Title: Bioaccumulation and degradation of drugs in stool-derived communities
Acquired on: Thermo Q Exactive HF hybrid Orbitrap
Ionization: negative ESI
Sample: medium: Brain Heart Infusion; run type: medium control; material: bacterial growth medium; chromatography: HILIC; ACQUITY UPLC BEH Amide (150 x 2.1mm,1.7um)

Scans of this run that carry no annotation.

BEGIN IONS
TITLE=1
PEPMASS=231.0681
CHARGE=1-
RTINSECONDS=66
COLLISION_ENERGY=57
115.0200 100
231.0679 68
END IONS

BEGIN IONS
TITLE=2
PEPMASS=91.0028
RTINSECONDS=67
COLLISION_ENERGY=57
54.7449 87
56.5585 88
64.4435 100
66.7999 94
70.8824 97
END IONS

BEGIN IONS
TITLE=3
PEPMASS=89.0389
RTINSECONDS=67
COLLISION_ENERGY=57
52.6485 65
64.0617 64
71.0128 100
84.6108 60
END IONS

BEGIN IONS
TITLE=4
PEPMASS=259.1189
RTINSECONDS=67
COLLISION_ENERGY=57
72.0536 7
101.0232 8
115.0202 11
135.0441 13
154.9915 8
179.0343 24
179.1072 12
215.1282 14
241.1086 18
259.1186 100
END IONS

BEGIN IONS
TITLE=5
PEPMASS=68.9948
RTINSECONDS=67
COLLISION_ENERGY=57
53.1043 2
68.9948 100
END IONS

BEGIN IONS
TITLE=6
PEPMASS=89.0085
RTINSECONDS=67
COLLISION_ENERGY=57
52.6527 60
62.6615 53
71.0128 74
87.0080 100
END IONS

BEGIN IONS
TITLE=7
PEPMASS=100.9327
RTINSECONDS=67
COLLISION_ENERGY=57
64.6904 39
81.8289 37
83.1304 36
100.9329 100
END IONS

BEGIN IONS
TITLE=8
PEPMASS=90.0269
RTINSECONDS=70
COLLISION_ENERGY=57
55.5384 14
60.0359 13
60.4310 12
68.3877 13
90.0267 100
END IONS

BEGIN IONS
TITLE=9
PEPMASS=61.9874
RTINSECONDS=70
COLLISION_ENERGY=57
51.0551 1
54.5097 1
61.9874 100
END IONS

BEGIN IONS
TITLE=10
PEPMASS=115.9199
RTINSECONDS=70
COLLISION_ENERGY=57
56.3859 6
63.5509 6
64.2247 6
66.4858 7
72.2130 6
99.9250 68
115.9200 100
END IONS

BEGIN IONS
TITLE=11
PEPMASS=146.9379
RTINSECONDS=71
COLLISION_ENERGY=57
71.0492 100
83.0493 51
87.9244 51
102.9481 79
123.9457 40
END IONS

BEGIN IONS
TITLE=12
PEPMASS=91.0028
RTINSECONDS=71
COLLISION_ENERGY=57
55.4246 86
69.4253 100
END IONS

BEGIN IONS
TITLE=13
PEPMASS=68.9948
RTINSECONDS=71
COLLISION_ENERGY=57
54.3770 2
68.9948 100
END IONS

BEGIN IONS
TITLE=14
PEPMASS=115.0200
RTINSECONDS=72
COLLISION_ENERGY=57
66.6733 10
68.9950 22
81.9182 11
87.3539 11
115.0201 100
END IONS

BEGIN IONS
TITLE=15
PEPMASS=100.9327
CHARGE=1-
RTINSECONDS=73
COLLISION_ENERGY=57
50.0038 38
52.0386 31
84.0080 36
100.9328 100
END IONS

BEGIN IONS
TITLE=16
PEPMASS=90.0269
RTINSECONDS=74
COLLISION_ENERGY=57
62.6595 28
63.3632 22
72.5405 21
79.4614 21
90.0267 100
END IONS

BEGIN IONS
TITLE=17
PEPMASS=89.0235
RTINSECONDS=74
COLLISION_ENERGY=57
71.0129 5
89.0235 100
END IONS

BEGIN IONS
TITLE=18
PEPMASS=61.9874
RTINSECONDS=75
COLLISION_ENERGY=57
54.0975 2
61.9874 100
END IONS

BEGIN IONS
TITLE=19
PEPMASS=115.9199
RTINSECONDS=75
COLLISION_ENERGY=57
56.6197 6
58.0186 6
60.1561 6
66.8751 7
99.9249 70
115.9198 100
END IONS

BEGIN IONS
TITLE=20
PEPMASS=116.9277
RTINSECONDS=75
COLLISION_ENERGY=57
73.0285 39
99.0080 6
99.9250 61
100.9246 6
116.9278 100
END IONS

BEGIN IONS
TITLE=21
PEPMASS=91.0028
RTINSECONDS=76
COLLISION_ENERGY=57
63.5809 100
69.0481 97
END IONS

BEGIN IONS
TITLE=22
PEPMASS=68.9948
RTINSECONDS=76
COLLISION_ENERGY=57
55.3177 3
55.5780 3
68.9948 100
END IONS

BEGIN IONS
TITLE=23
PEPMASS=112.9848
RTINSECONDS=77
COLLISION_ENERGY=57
68.9948 100
112.9845 4
END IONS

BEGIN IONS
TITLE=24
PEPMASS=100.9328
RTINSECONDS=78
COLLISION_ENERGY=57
65.7410 38
73.7567 34
81.6639 34
100.9325 100
END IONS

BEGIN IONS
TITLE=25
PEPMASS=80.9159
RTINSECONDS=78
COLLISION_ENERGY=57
80.9159 100
END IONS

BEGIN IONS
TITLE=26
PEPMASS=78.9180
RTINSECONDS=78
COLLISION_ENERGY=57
78.9180 100
END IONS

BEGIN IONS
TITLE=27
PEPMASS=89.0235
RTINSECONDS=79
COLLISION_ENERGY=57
84.0087 4
89.0235 100
END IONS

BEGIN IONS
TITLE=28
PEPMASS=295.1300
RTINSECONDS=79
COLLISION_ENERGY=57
66.0340 16
78.9179 100
80.9159 64
94.0289 48
124.0396 12
253.1200 11
295.1297 45
END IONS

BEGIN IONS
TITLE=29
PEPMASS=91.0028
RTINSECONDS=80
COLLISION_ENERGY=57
50.8623 100
53.5450 90
61.5309 97
END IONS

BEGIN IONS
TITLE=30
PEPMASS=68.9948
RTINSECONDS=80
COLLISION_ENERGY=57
66.7727 3
68.9948 100
END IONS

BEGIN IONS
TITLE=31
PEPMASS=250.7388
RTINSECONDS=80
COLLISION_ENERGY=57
78.9180 82
80.0159 3
80.9160 69
250.7391 100
END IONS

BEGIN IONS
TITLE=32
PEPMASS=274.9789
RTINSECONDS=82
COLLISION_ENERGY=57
78.9179 56
80.9158 7
137.0222 11
173.0450 4
180.0288 25
195.0519 100
END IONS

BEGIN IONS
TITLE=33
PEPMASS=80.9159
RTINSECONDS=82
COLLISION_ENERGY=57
80.9159 100
END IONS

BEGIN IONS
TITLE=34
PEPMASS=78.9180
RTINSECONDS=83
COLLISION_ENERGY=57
78.9180 100
END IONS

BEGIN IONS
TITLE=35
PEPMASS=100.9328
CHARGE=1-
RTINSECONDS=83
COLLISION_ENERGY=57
51.6127 30
95.6317 31
100.9327 100
END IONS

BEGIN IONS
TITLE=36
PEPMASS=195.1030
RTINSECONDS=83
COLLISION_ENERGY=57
110.0352 14
136.0383 4
137.0223 32
180.0284 100
END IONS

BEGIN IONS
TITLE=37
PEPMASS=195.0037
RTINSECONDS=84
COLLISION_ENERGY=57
110.0351 13
136.0384 3
137.0223 31
180.0284 100
END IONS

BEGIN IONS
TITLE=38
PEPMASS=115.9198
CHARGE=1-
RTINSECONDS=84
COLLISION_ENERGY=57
99.9249 71
101.9652 7
115.9199 100
END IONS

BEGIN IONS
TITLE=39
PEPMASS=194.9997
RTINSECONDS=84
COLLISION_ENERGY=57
110.0350 14
136.0377 4
137.0223 48
180.0283 100
END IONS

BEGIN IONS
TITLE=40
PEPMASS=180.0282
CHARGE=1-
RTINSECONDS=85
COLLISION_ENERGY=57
137.0223 100
180.0283 91
END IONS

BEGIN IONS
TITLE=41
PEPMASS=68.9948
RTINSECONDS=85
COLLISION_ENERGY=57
62.6552 3
68.9948 100
END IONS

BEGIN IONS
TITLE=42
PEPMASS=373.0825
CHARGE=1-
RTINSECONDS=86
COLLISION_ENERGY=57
78.0752 15
180.0285 22
195.0515 100
331.3414 19
356.3239 18
END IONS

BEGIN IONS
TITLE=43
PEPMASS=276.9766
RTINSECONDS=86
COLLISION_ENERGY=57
78.9175 8
80.9160 57
84.9336 7
92.8656 7
135.0445 18
137.0230 9
180.0283 26
195.0519 100
END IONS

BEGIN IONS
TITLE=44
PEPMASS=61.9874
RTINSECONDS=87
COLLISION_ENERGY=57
61.9874 100
END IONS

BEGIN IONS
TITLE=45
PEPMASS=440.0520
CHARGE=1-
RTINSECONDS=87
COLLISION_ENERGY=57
50.4176 19
59.5344 19
61.8629 16
64.7200 19
71.2908 19
164.0346 69
217.3495 20
243.9915 100
END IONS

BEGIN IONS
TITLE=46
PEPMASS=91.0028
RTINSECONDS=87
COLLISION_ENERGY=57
51.3969 86
76.0713 100
83.8601 97
84.1547 100
84.7438 88
END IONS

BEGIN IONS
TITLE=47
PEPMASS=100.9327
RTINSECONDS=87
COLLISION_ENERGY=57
74.6304 40
88.4007 47
100.9326 100
END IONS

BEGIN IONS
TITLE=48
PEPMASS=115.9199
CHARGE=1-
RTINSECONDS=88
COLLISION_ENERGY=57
57.2344 8
76.4187 7
99.9249 79
115.9199 100
END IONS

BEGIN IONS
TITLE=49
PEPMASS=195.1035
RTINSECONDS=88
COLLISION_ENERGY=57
110.0350 12
136.0383 4
137.0223 30
180.0283 100
END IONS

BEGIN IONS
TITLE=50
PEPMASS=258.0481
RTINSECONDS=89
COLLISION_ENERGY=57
107.0959 16
115.0170 16
180.0291 39
195.0522 100
219.8455 19
221.8425 57
END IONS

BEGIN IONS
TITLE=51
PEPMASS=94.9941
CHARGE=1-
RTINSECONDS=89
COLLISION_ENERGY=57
57.0360 43
76.9688 69
94.9944 100
END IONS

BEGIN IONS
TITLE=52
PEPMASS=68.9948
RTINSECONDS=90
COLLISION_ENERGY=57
68.9948 100
END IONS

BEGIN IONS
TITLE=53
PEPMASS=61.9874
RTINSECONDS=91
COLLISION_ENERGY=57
52.8981 2
61.9874 100
END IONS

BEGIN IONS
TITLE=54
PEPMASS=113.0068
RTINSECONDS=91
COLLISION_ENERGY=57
68.9948 100
END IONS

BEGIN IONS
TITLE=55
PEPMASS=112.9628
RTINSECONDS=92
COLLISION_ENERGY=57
68.9948 100
END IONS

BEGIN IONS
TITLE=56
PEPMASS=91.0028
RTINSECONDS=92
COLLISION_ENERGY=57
53.0453 97
56.9289 93
58.0668 98
64.5664 97
75.4866 100
END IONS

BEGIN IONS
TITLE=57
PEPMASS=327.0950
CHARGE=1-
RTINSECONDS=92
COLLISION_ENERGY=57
92.1041 5
134.0227 21
149.0461 100
214.7778 5
END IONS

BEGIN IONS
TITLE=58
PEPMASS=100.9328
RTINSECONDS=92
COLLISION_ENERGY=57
68.6238 57
74.3790 57
91.1599 59
100.9329 100
END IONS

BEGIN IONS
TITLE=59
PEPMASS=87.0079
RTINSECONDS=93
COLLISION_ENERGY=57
62.9380 100
END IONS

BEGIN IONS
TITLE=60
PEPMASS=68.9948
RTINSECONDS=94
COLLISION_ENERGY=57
53.8529 2
68.9948 100
END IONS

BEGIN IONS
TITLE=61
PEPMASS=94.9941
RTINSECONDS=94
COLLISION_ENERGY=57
51.4907 19
55.5260 19
76.9689 31
94.9943 100
END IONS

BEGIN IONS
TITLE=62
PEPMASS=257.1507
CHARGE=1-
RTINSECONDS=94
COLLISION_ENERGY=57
115.9263 18
127.0504 27
139.1149 15
145.0608 48
156.9102 16
168.1402 16
228.8677 16
257.1508 100
END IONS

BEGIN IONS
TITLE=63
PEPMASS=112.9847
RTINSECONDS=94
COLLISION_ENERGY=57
68.9949 100
112.9848 4
END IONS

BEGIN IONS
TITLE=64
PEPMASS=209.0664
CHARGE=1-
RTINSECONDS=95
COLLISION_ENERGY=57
97.0399 46
104.9949 77
105.0536 55
145.0079 100
179.8814 49
END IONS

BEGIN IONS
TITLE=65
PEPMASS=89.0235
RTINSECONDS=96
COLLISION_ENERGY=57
89.0235 100
END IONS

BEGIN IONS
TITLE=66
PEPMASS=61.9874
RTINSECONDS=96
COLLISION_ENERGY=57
51.1496 3
61.9874 100
END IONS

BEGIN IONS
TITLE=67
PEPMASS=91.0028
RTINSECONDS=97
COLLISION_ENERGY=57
67.5279 89
74.9720 97
76.5746 100
END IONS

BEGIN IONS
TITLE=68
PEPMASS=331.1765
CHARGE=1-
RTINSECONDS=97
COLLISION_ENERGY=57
69.0168 22
287.2176 27
300.6902 27
331.1754 100
END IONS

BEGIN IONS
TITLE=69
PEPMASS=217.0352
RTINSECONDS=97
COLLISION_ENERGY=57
51.9431 23
93.0334 30
173.0447 100
217.0340 26
END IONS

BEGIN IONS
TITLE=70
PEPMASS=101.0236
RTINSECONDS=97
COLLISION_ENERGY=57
61.6707 83
84.4580 89
95.6631 90
95.9216 100
END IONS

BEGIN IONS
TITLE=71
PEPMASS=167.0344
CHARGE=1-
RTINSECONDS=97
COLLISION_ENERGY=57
98.8958 64
121.0291 100
167.0342 71
END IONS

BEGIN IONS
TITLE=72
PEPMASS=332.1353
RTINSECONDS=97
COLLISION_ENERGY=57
53.0914 25
54.4142 27
55.6620 29
59.0130 32
59.2772 27
63.7343 31
78.5850 26
103.7120 32
111.7606 26
119.0343 100
121.5658 29
131.6195 31
169.6086 31
END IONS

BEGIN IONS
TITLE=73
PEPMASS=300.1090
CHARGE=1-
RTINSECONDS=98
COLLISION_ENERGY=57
53.3625 51
69.9244 51
78.2586 55
110.2465 62
119.0350 100
128.4079 57
160.6308 56
END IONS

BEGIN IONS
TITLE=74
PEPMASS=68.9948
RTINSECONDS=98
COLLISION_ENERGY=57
68.9948 100
END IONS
